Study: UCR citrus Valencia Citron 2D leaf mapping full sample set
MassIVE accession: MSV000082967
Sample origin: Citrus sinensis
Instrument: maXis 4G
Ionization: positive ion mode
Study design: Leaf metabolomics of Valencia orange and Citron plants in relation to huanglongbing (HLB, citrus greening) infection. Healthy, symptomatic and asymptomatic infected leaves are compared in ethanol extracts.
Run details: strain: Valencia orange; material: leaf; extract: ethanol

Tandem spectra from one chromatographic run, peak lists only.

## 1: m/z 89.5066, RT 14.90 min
mz[87.0034]=100
mz[77.9975]=20
mz[86.0064]=2

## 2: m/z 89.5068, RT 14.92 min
mz[87.0037]=100
mz[77.9987]=14
mz[86.0055]=5
mz[82.9961]=4
mz[77.0006]=2

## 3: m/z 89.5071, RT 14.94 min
mz[87.0039]=100
mz[77.9980]=14
mz[86.0045]=4
mz[88.0051]=4
mz[82.9954]=2

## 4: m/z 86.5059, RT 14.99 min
mz[77.9965]=100
mz[77.0007]=45
mz[79.9979]=45
mz[82.9980]=42
mz[84.9621]=38
mz[78.9991]=23

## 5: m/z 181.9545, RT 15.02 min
mz[141.9582]=100
mz[159.9707]=34
mz[113.9649]=29
mz[106.9426]=21
mz[131.9689]=18
mz[116.9816]=15
mz[99.9479]=15
mz[139.9617]=14
mz[121.9712]=14
mz[175.8689]=14
mz[84.9361]=12
mz[108.9519]=12
mz[113.9459]=12
mz[140.0013]=12
mz[114.9610]=10
mz[107.9515]=10
mz[112.9499]=9
mz[158.0124]=9
